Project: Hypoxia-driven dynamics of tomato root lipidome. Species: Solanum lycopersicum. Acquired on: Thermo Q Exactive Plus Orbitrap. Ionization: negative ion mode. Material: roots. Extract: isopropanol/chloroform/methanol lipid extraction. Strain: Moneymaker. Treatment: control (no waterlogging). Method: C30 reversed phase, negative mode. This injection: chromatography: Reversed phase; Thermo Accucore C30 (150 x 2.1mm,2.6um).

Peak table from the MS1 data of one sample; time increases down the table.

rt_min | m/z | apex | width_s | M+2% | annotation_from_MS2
6.29 | 117.9349 | 5.4e5 | 10 | - |
6.29 | 113.9248 | 5.4e5 | 6 | - |
6.36 | 132.9221 | 3.8e6 | 10 | - |
6.36 | 100.9321 | 2.3e6 | 18 | - |
6.36 | 142.9277 | 5.8e5 | 9 | - |
6.36 | 149.9356 | 5.6e5 | 44 | - |
6.51 | 117.9349 | 5.9e5 | 8 | - |
6.56 | 113.9248 | 5.6e5 | 6 | - |
6.56 | 142.9277 | 5.3e5 | 11 | - |
6.61 | 117.9349 | 5.9e5 | 5 | - |
6.61 | 113.9248 | 5.3e5 | 7 | - |
6.66 | 116.9195 | 1.2e6 | 3 | - |
6.71 | 117.9349 | 6.0e5 | 5 | - |
6.75 | 113.9248 | 5.6e5 | 3 | - |
6.76 | 132.9221 | 4.0e6 | 14 | - |
6.76 | 100.9321 | 2.4e6 | 21 | - |
6.79 | 142.9277 | 6.0e5 | 9 | - |
6.84 | 142.9277 | 6.1e5 | 6 | - |
6.84 | 117.9349 | 6.5e5 | 6 | - |
6.91 | 132.9221 | 4.0e6 | 3 | - |
6.91 | 113.9248 | 6.5e5 | 10 | - |
6.95 | 142.9277 | 6.0e5 | 9 | - |
6.95 | 113.9248 | 5.4e5 | 3 | - |
7.00 | 132.9221 | 4.1e6 | 11 | - |
7.00 | 117.9349 | 7.1e5 | 10 | - |
7.00 | 113.9248 | 5.9e5 | 5 | - |
7.05 | 149.9357 | 5.3e5 | 7 | - |
7.06 | 117.9349 | 6.3e5 | 6 | - |
7.07 | 142.9277 | 5.8e5 | 17 | - |
7.13 | 117.9349 | 5.7e5 | 2 | - |
7.23 | 132.9221 | 3.7e6 | 9 | - |
7.23 | 117.9349 | 6.2e5 | 5 | - |
7.28 | 116.9195 | 1.1e6 | 3 | - |
7.33 | 117.9349 | 6.6e5 | 9 | - |
7.39 | 117.9349 | 7.8e5 | 4 | - |
7.41 | 100.9321 | 2.6e6 | 18 | - |
7.42 | 113.9248 | 5.9e5 | 7 | - |
7.45 | 132.9221 | 4.2e6 | 12 | - |
7.46 | 117.9349 | 6.9e5 | 4 | - |
7.50 | 117.9349 | 6.9e5 | 6 | - |
7.50 | 113.9248 | 5.8e5 | 7 | - |
7.57 | 116.9271 | 6.2e6 | 168 | - |
7.57 | 132.9221 | 4.6e6 | 18 | - |
7.57 | 100.9321 | 2.8e6 | 22 | - |
7.57 | 116.9195 | 1.4e6 | 50 | - |
7.57 | 142.9277 | 6.8e5 | 22 | - |
7.61 | 117.9349 | 7.0e5 | 12 | - |
7.71 | 113.9248 | 6.2e5 | 12 | - |
7.72 | 142.9277 | 5.8e5 | 26 | - |
7.76 | 117.9349 | 6.3e5 | 8 | - |
7.87 | 117.9351 | 5.7e5 | 3 | - |
7.94 | 132.9221 | 3.7e6 | 11 | - |
7.97 | 113.9248 | 5.6e5 | 6 | - |
7.99 | 100.9321 | 2.4e6 | 6 | - |
8.04 | 117.9349 | 6.6e5 | 8 | - |
8.09 | 132.9221 | 3.7e6 | 15 | - |
8.09 | 100.9321 | 2.3e6 | 9 | - |
8.23 | 132.9221 | 3.5e6 | 12 | - |
8.23 | 100.9321 | 2.2e6 | 15 | - |
8.23 | 116.9194 | 1.2e6 | 9 | - |
8.28 | 116.9195 | 9.3e5 | 4 | - |
8.28 | 226.9779 | 7.0e5 | 17 | - |
8.30 | 117.9349 | 6.4e5 | 9 | - |
8.30 | 134.8933 | 5.7e5 | 12 | - |
8.31 | 158.9743 | 1.2e7 | 85 | - |
8.31 | 159.9745 | 1.4e6 | 86 | - |
8.31 | 156.9799 | 6.0e5 | 80 | - |
8.42 | 132.9221 | 3.1e6 | 3 | - |
8.46 | 132.9221 | 2.9e6 | 2 | - |
8.54 | 116.9194 | 1.0e6 | 5 | - |
8.61 | 132.9221 | 3.3e6 | 13 | - |
8.75 | 536.3719 | 1.9e6 | 8 | 5 |
8.75 | 117.9349 | 6.5e5 | 18 | - |
8.75 | 132.9221 | 3.4e6 | 5 | - |
8.76 | 789.4793 | 8.1e5 | 5 | 14 |
8.77 | 736.4924 | 5.7e5 | 6 | 12 |
8.79 | 409.3110 | 3.0e6 | 11 | 5 |
8.82 | 132.9221 | 3.2e6 | 8 | - |
8.93 | 132.9221 | 3.3e6 | 3 | - |
8.98 | 132.9221 | 3.3e6 | 3 | - |
9.04 | 132.9221 | 3.4e6 | 8 | - |
9.07 | 226.9779 | 7.1e5 | 48 | - |
9.11 | 116.9195 | 1.1e6 | 4 | - |
9.14 | 100.9321 | 2.1e6 | 21 | - |
9.20 | 100.9321 | 2.2e6 | 10 | - |
9.27 | 116.9195 | 1.2e6 | 11 | - |
9.27 | 117.9349 | 6.5e5 | 8 | - |
9.28 | 791.4950 | 8.7e5 | 6 | 12 |
9.30 | 116.9196 | 9.5e5 | 2 | - |
9.43 | 116.9194 | 5.6e5 | 8 | - |
9.52 | 822.5287 | 4.8e6 | 14 | 14 | PC 36:6, C44H76NO8P [M+HCOO]-
9.60 | 981.5786 | 2.3e6 | 6 | 20 |
9.60 | 132.9221 | 2.3e6 | 12 | - |
9.61 | 855.5024 | 1.1e6 | 6 | 15 |
9.67 | 116.9194 | 8.3e5 | 8 | - |
9.68 | 132.9221 | 2.7e6 | 7 | - |
9.70 | 738.5078 | 1.2e6 | 7 | 12 |
9.71 | 258.9005 | 8.7e5 | 10 | - |
9.72 | 134.8933 | 5.6e5 | 6 | - |
9.75 | 116.9194 | 9.2e5 | 5 | - |
9.82 | 116.9195 | 7.4e5 | 3 | - |
9.86 | 734.4763 | 4.4e6 | 7 | 12 | PE 36:6, C41H70NO8P [M-H]-
9.89 | 355.3216 | 7.6e5 | 10 | 3 |
10.01 | 132.9221 | 3.2e6 | 12 | - |
10.01 | 117.9272 | 5.8e5 | 42 | - |
10.04 | 116.9195 | 1.0e6 | 2 | - |
10.04 | 767.4865 | 5.3e5 | 6 | 13 | PG 36:5, C42H73O10P [M-H]-
10.04 | 132.9221 | 3.3e6 | 14 | - |
10.04 | 212.9101 | 1.5e6 | 41 | - |
10.04 | 145.9223 | 1.0e6 | 18 | - |
10.04 | 117.9349 | 6.4e5 | 10 | - |
10.04 | 113.9248 | 5.2e5 | 13 | - |
10.06 | 116.9194 | 1.2e6 | 15 | - |
10.06 | 226.9779 | 7.3e5 | 27 | - |
10.08 | 116.9195 | 8.9e5 | 2 | - |
10.14 | 116.9195 | 8.9e5 | 3 | - |
10.16 | 117.9350 | 5.6e5 | 3 | - |
10.25 | 117.9349 | 6.3e5 | 7 | - |
10.26 | 100.9321 | 2.1e6 | 47 | - |
10.29 | 132.9221 | 3.2e6 | 4 | - |
10.46 | 132.9221 | 1.0e6 | 4 | - |
10.55 | 824.5444 | 1.2e7 | 15 | 14 | PC 36:5, C44H78NO8P [M+HCOO]-
10.60 | 132.9221 | 1.0e6 | 8 | - |
10.61 | 819.5270 | 2.8e6 | 13 | 15 |
10.64 | 831.5025 | 5.1e6 | 7 | 14 | PI 34:3, C43H77O13P [M-H]-
10.64 | 857.5180 | 1.1e6 | 8 | 15 | PI 36:4, C45H79O13P [M-H]-
10.64 | 877.2151 | 6.4e5 | 5 | 69 |
10.68 | 132.9221 | 1.6e6 | 5 | - |
10.72 | 564.4030 | 8.6e5 | 7 | 7 |
10.73 | 693.4497 | 6.2e5 | 10 | 11 | PA 36:5, C39H67O8P [M-H]-
10.73 | 116.9194 | 6.0e5 | 11 | - |
10.76 | 132.9221 | 1.7e6 | 4 | - |
10.76 | 808.5131 | 1.0e6 | 7 | 14 |
10.88 | 132.9221 | 1.6e6 | 6 | - |
10.95 | 736.4921 | 1.2e7 | 15 | 12 | PE 36:5, C41H72NO8P [M-H]-
11.07 | 132.9221 | 1.9e6 | 8 | - |
11.07 | 116.9194 | 6.0e5 | 5 | - |
11.10 | 743.4868 | 2.0e6 | 10 | 12 | PG 34:3, C40H73O10P [M-H]-
11.15 | 132.9221 | 2.2e6 | 4 | - |
11.19 | 158.9743 | 1.2e7 | 29 | 3 |
11.19 | 100.9321 | 1.5e6 | 19 | - |
11.19 | 116.9194 | 7.8e5 | 7 | - |
11.20 | 159.9744 | 1.3e6 | 29 | - |
11.20 | 156.9798 | 5.8e5 | 20 | - |
11.21 | 826.5294 | 1.2e6 | 10 | 13 |
11.24 | 758.5419 | 1.1e7 | 15 | 12 | C41H76NO11-
11.24 | 872.5192 | 2.2e6 | 17 | 21 |
11.24 | 712.5339 | 6.0e5 | 9 | 12 |
11.24 | 775.5323 | 5.3e5 | 16 | 12 |
11.26 | 845.5179 | 1.4e6 | 7 | 15 | PI 35:3, C44H79O13P [M-H]-
11.31 | 132.9221 | 2.5e6 | 4 | - |
11.38 | 112.9841 | 2.2e7 | 17 | - |
11.38 | 144.9221 | 7.4e6 | 28 | 1 |
11.38 | 116.9270 | 4.3e6 | 29 | - |
11.38 | 100.9321 | 1.8e6 | 12 | - |
11.38 | 116.9194 | 9.7e5 | 11 | - |
11.40 | 117.9349 | 6.0e5 | 14 | - |
11.41 | 212.9101 | 1.3e6 | 10 | - |
11.42 | 115.9192 | 8.4e6 | 29 | 6 |
11.43 | 145.9223 | 8.3e5 | 24 | - |
11.43 | 226.9779 | 6.8e5 | 9 | - |
11.43 | 258.9005 | 5.9e5 | 8 | - |
11.43 | 117.9349 | 5.9e5 | 5 | - |
11.48 | 686.4764 | 5.8e5 | 13 | 9 |
11.60 | 132.9221 | 6.9e5 | 2 | - |
11.64 | 132.9220 | 6.5e5 | 5 | - |
11.68 | 826.5599 | 1.3e7 | 15 | 15 |
11.68 | 788.5445 | 8.5e5 | 16 | 12 | PC 33:2, C41H78NO8P [M+HCOO]-
11.71 | 757.5021 | 6.7e5 | 13 | - | PG 35:3, C41H75O10P [M-H]-
11.72 | 132.9220 | 6.0e5 | 2 | - |
11.74 | 800.5443 | 3.7e6 | 16 | 13 | PC 34:3, C42H78NO8P [M+HCOO]-
11.76 | 833.5180 | 9.7e6 | 6 | 14 | PI 34:2, C43H79O13P [M-H]-
11.77 | 821.5421 | 7.7e5 | 6 | 15 |
11.86 | 132.9221 | 9.7e5 | 9 | - |
11.88 | 810.5287 | 1.2e6 | 7 | 13 |
11.90 | 100.9320 | 6.4e5 | 9 | - |
11.92 | 695.4654 | 8.3e5 | 16 | - | PA 36:4, C39H69O8P [M-H]-
11.93 | 772.5576 | 1.6e6 | 8 | 13 | C42H78NO11-
11.95 | 100.9321 | 7.5e5 | 7 | - |
11.96 | 132.9221 | 1.2e6 | 8 | - |
11.96 | 758.4973 | 5.9e5 | 8 | 12 | C40H73NO10P-
12.02 | 383.3528 | 9.5e5 | 12 | 4 |
12.06 | 100.9320 | 6.2e5 | 13 | - |
12.07 | 951.2336 | 5.7e5 | 6 | 83 |
12.11 | 132.9221 | 8.9e5 | 3 | - |
12.16 | 132.9221 | 8.8e5 | 5 | - |
12.18 | 738.5076 | 1.2e7 | 15 | 12 | PE 36:4, C41H74NO8P [M-H]-
12.22 | 712.4919 | 5.6e6 | 14 | 10 | PE 34:3, C39H72NO8P [M-H]-
12.25 | 745.5021 | 4.8e6 | 9 | 11 | PG 34:2, C40H75O10P [M-H]-
12.26 | 132.9221 | 9.4e5 | 3 | - |
12.29 | 782.6375 | 5.8e5 | 7 | 14 |
12.31 | 132.9221 | 1.2e6 | 6 | - |
12.32 | 405.3371 | 1.3e6 | 9 | 5 |
12.37 | 840.5755 | 9.7e5 | 7 | 13 |
12.37 | 100.9321 | 6.6e5 | 12 | - |
12.37 | 753.5412 | 6.1e5 | 8 | 11 |
12.42 | 814.5600 | 2.0e6 | 12 | 15 | PC 35:3, C43H80NO8P [M+HCOO]-
12.45 | 847.5335 | 3.2e6 | 9 | 14 | PI 35:2, C44H81O13P [M-H]-
12.48 | 132.9221 | 1.3e6 | 7 | - |
12.48 | 700.4920 | 7.9e5 | 13 | 10 | PE 33:2, C38H72NO8P [M-H]-
12.54 | 132.9221 | 1.6e6 | 5 | - |
12.59 | 112.9841 | 2.2e7 | 33 | - |
12.60 | 132.9221 | 1.8e6 | 3 | - |
12.61 | 116.9195 | 5.8e5 | 4 | - |
12.64 | 116.9194 | 6.8e5 | 4 | - |
12.66 | 132.9221 | 2.0e6 | 3 | - |
12.68 | 740.5460 | 2.2e6 | 9 | 12 |
12.70 | 158.9743 | 7.9e6 | 20 | - |
12.70 | 144.9221 | 4.5e6 | 30 | 1 |
12.70 | 132.9221 | 2.1e6 | 4 | - |
12.70 | 159.9744 | 9.3e5 | 20 | 1 |
12.70 | 116.9194 | 6.5e5 | 4 | - |
12.73 | 115.9192 | 5.8e6 | 22 | - |
12.73 | 116.9270 | 3.1e6 | 22 | 5 |
12.73 | 100.9321 | 1.2e6 | 20 | - |
12.73 | 212.9101 | 6.9e5 | 16 | - |
12.78 | 726.5077 | 1.2e6 | 15 | 11 | C40H74NO8P [M-H]-
12.86 | 132.9221 | 6.2e5 | 3 | - |
12.90 | 132.9221 | 5.9e5 | 6 | - |
12.96 | 760.5211 | 5.3e5 | 17 | - |
12.99 | 802.5600 | 1.5e7 | 14 | 13 |
12.99 | 759.5178 | 1.1e6 | 17 | - | PG 35:2, C41H77O10P [M-H]-
13.05 | 823.5573 | 6.4e5 | 12 | 15 |
13.07 | 961.6098 | 5.6e5 | 9 | 20 |
13.16 | 112.9841 | 1.4e7 | 2 | - |
13.16 | 786.5288 | 1.5e6 | 8 | - |
13.17 | 828.5757 | 2.6e6 | 12 | - |
13.20 | 829.5791 | 1.3e6 | 12 | 7 |
13.21 | 643.5256 | 2.3e6 | 14 | 8 |
13.23 | 158.9743 | 3.6e6 | 4 | - |
13.24 | 575.5381 | 8.8e6 | 12 | 7 |
13.25 | 574.5319 | 5.5e5 | 11 | - |
13.26 | 671.4655 | 1.1e6 | 15 | 9 |
13.26 | 689.5157 | 1.0e6 | 10 | 15 |
13.29 | 132.9221 | 1.1e6 | 16 | - |
13.31 | 100.9321 | 6.6e5 | 7 | - |
13.31 | 797.6038 | 6.2e5 | 14 | 13 |
13.38 | 132.9221 | 8.7e5 | 3 | - |
13.45 | 132.9221 | 9.4e5 | 3 | - |
13.46 | 100.9320 | 5.5e5 | 6 | - |
13.54 | 721.5021 | 1.2e6 | 7 | 12 |
13.54 | 132.9221 | 8.7e5 | 4 | - |
13.54 | 714.5076 | 2.0e7 | 13 | 11 | PE 34:2, C39H74NO8P [M-H]-
13.59 | 132.9221 | 8.5e5 | 5 | - |
13.64 | 740.5234 | 1.3e6 | 10 | 11 | PE 36:3, C41H76NO8P [M-H]-
13.71 | 816.5756 | 4.8e6 | 11 | 13 | PC 35:2, C43H82NO8P [M+HCOO]-
13.88 | 132.9221 | 1.3e6 | 9 | - |
13.92 | 132.9221 | 1.2e6 | 3 | - |
13.92 | 842.5912 | 7.4e5 | 13 | 15 |
13.96 | 709.5516 | 1.7e6 | 9 | 10 |
14.08 | 100.9321 | 1.0e6 | 43 | - |
14.08 | 116.9194 | 5.7e5 | 10 | - |
14.09 | 132.9221 | 1.6e6 | 11 | - |
14.10 | 113.9874 | 5.3e5 | 4 | - |
14.25 | 728.5233 | 5.8e6 | 14 | - | PE 35:2, C40H76NO8P [M-H]-
14.25 | 730.5299 | 6.5e5 | 14 | - |
14.27 | 729.5267 | 2.7e6 | 14 | - |
14.33 | 740.5235 | 6.7e5 | 8 | 12 | PE 36:3, C41H76NO8P [M-H]-
14.37 | 132.9221 | 1.6e6 | 19 | - |
14.38 | 116.9194 | 5.4e5 | 14 | - |
14.45 | 799.5574 | 5.9e5 | 10 | 15 |
14.53 | 805.5792 | 1.1e6 | 12 | - |
14.56 | 804.5757 | 2.3e6 | 12 | - |
14.64 | 132.9221 | 1.3e6 | 12 | - |
14.68 | 132.9221 | 1.6e6 | 3 | - |
14.68 | 113.9874 | 5.3e5 | 7 | - |
14.71 | 116.9195 | 5.5e5 | 2 | - |
14.73 | 132.9221 | 1.8e6 | 3 | - |
14.74 | 593.3512 | 5.5e5 | 11 | - |
14.76 | 433.3683 | 1.4e7 | 10 | 5 | C28H49O3-
14.76 | 547.3612 | 3.3e6 | 11 | 6 |
14.78 | 830.5914 | 8.5e5 | 12 | 14 | PC 36:2, C44H84NO8P [M+HCOO]-
14.81 | 132.9221 | 1.9e6 | 5 | - |
14.87 | 116.9195 | 7.2e5 | 3 | - |
14.88 | 226.9779 | 7.8e5 | 23 | - |
14.90 | 117.9349 | 5.5e5 | 20 | - |
14.94 | 144.9222 | 6.5e6 | 22 | - |
14.94 | 116.9270 | 4.0e6 | 24 | - |
14.94 | 132.9221 | 2.7e6 | 8 | - |
14.94 | 100.9321 | 1.6e6 | 23 | - |
14.94 | 212.9101 | 1.3e6 | 20 | - |
14.94 | 159.9744 | 9.6e5 | 26 | - |
14.94 | 116.9194 | 9.2e5 | 6 | 29 |
14.95 | 158.9743 | 8.7e6 | 26 | - |
14.95 | 115.9192 | 7.7e6 | 24 | - |
14.95 | 145.9223 | 7.9e5 | 23 | - |
14.98 | 132.9221 | 2.2e6 | 4 | - |
14.98 | 116.9197 | 6.9e5 | 4 | - |
15.12 | 716.5234 | 9.3e5 | 13 | - | PE 34:1, C39H76NO8P [M-H]-
15.18 | 830.5914 | 2.8e6 | 11 | 14 | PC 36:2, C44H84NO8P [M+HCOO]-
15.25 | 132.9221 | 1.1e6 | 12 | - |
15.29 | 132.9221 | 1.5e6 | 2 | - |
15.30 | 818.5915 | 9.0e5 | 12 | 13 |
15.34 | 623.5041 | 9.6e5 | 8 | 10 |
15.34 | 132.9221 | 1.8e6 | 3 | - |
15.36 | 248.9601 | 5.7e5 | 13 | - |
15.38 | 116.9194 | 6.5e5 | 7 | - |
15.40 | 132.9221 | 2.1e6 | 3 | - |
15.43 | 132.9221 | 2.0e6 | 2 | - |
15.47 | 258.9005 | 8.0e5 | 12 | - |
15.54 | 100.9321 | 1.5e6 | 19 | - |
15.54 | 226.9779 | 8.6e5 | 13 | - |
15.54 | 116.9194 | 8.2e5 | 10 | - |
15.54 | 113.9874 | 5.7e5 | 11 | - |
15.55 | 132.9221 | 2.5e6 | 9 | - |
15.56 | 113.9874 | 5.6e5 | 3 | - |
15.58 | 116.9195 | 6.9e5 | 2 | - |
15.61 | 132.9221 | 1.8e6 | 6 | - |
15.72 | 742.5390 | 3.6e6 | 11 | 12 |
15.72 | 132.9221 | 1.6e6 | 3 | - |
15.88 | 132.9221 | 3.0e6 | 13 | - |
15.88 | 117.9349 | 6.6e5 | 19 | - |
16.19 | 117.9349 | 6.1e5 | 4 | - |
16.24 | 158.9743 | 9.5e6 | 97 | - |
16.24 | 814.5605 | 6.8e5 | 13 | 16 | C44H82NO10P [M-H]-
16.38 | 100.9321 | 1.9e6 | 11 | - |
16.47 | 117.9349 | 6.8e5 | 26 | - |
16.59 | 768.5549 | 6.1e5 | 11 | 14 | PE 38:3, C43H80NO8P [M-H]-
16.79 | 117.9349 | 6.7e5 | 11 | - |
16.94 | 100.9321 | 1.9e6 | 38 | - |
16.94 | 258.9007 | 1.2e6 | 11 | - |
16.94 | 156.9799 | 6.4e5 | 181 | - |
16.95 | 158.9744 | 1.2e7 | 37 | - |
16.95 | 134.8934 | 8.9e5 | 11 | - |
16.95 | 117.9349 | 6.4e5 | 16 | - |
17.06 | 134.8934 | 6.3e5 | 6 | - |
17.06 | 860.6469 | 6.0e5 | 16 | 15 | C47H90NO12-
17.07 | 932.6753 | 6.1e5 | 9 | 20 |
17.13 | 113.9875 | 5.7e5 | 43 | - |
17.13 | 840.5761 | 5.5e5 | 12 | - | C46H84NO10P [M-H]-
17.26 | 100.9321 | 2.0e6 | 15 | - |
17.26 | 116.9195 | 1.1e6 | 102 | - |
17.26 | 145.9224 | 9.2e5 | 103 | - |
17.26 | 117.9349 | 7.3e5 | 29 | - |
17.44 | 113.9875 | 5.8e5 | 38 | - |
17.45 | 858.6231 | 5.8e5 | 11 | 16 | PC 38:2, C46H88NO8P [M+HCOO]-
17.46 | 116.9196 | 5.7e5 | 3 | - |
17.65 | 117.9350 | 6.1e5 | 8 | - |
17.66 | 765.5288 | 9.3e5 | 6 | 13 |
17.67 | 651.5359 | 5.5e6 | 10 | 12 |
17.72 | 134.8934 | 5.7e5 | 7 | - |
17.80 | 134.8934 | 6.3e5 | 10 | - |
18.02 | 770.5705 | 2.6e6 | 10 | 13 |
18.15 | 100.9321 | 1.9e6 | 17 | - |
18.19 | 117.9349 | 7.0e5 | 11 | - |
18.24 | 145.9224 | 9.8e5 | 28 | - |
18.36 | 766.5816 | 5.3e5 | 8 | - |
18.42 | 117.9349 | 7.7e5 | 30 | - |
18.43 | 158.9744 | 1.1e7 | 96 | - |
18.43 | 100.9321 | 2.0e6 | 19 | - |
18.50 | 842.5916 | 1.3e6 | 13 | 14 | C46H86NO10P [M-H]-
18.57 | 113.9875 | 5.8e5 | 36 | - |
18.70 | 226.9780 | 1.3e6 | 128 | - |
18.74 | 100.9321 | 1.9e6 | 18 | - |
18.86 | 113.9875 | 6.0e5 | 19 | - |
18.88 | 116.9196 | 8.1e5 | 3 | - |
18.91 | 796.5863 | 1.1e6 | 10 | 14 | PE 40:3, C45H84NO8P [M-H]-
18.99 | 212.9103 | 2.2e6 | 151 | - |
19.03 | 117.9349 | 7.3e5 | 21 | - |
19.12 | 113.9875 | 5.4e5 | 11 | - |
19.16 | 784.5862 | 9.5e5 | 10 | 14 | PE 39:2, C44H84NO8P [M-H]-
19.18 | 158.9743 | 1.0e7 | 7 | - |
19.24 | 750.5866 | 1.2e6 | 9 | 12 |
19.24 | 682.5992 | 1.1e6 | 9 | 12 |
19.26 | 796.5766 | 6.4e5 | 9 | 19 |
19.30 | 117.9349 | 7.0e5 | 10 | - |
19.31 | 158.9744 | 1.0e7 | 7 | - |
19.33 | 134.8934 | 5.4e5 | 27 | - |
19.34 | 888.6782 | 7.1e5 | 17 | 18 | C49H94NO12-
19.40 | 158.9744 | 1.4e7 | 15 | 3 |
19.40 | 115.9193 | 1.1e7 | 130 | 7 |
19.40 | 144.9222 | 8.7e6 | 130 | - |
19.40 | 116.9271 | 6.6e6 | 130 | - |
19.40 | 132.9222 | 3.8e6 | 222 | 3 |
19.40 | 159.9745 | 1.6e6 | 133 | - |
19.40 | 116.9195 | 1.3e6 | 46 | 15 |
19.40 | 145.9224 | 9.9e5 | 69 | - |
19.40 | 117.9349 | 8.7e5 | 5 | - |
19.40 | 156.9799 | 7.4e5 | 55 | - |
19.40 | 113.9248 | 5.5e5 | 7 | - |
19.41 | 100.9321 | 2.4e6 | 25 | - |
19.60 | 117.9349 | 5.9e5 | 4 | - |
19.66 | 113.9875 | 6.0e5 | 10 | - |
19.73 | 886.6543 | 1.1e6 | 11 | 17 | PC 40:2, C48H92NO8P [M+HCOO]-
19.73 | 113.9875 | 6.8e5 | 35 | - |
19.94 | 116.9195 | 1.2e6 | 25 | - |
19.95 | 117.9349 | 7.8e5 | 14 | - |
20.04 | 810.6016 | 6.5e5 | 9 | 13 | PE 41:3, C46H86NO8P [M-H]-
20.07 | 158.9744 | 1.1e7 | 32 | - |
20.08 | 258.9007 | 6.4e5 | 26 | - |
20.14 | 117.9349 | 7.9e5 | 16 | - |
20.16 | 116.9196 | 9.4e5 | 3 | - |
20.21 | 557.4937 | 1.1e6 | 9 | 9 |
20.32 | 798.6018 | 3.5e6 | 10 | 13 | PE 40:2, C45H86NO8P [M-H]-
20.36 | 116.9196 | 5.2e5 | 3 | - |
20.44 | 696.6149 | 6.6e5 | 8 | 13 |
20.44 | 764.6022 | 5.9e5 | 7 | 11 |
20.52 | 212.9102 | 2.2e6 | 23 | - |
20.52 | 116.9196 | 1.0e6 | 4 | - |
20.52 | 145.9224 | 9.7e5 | 29 | 2 |
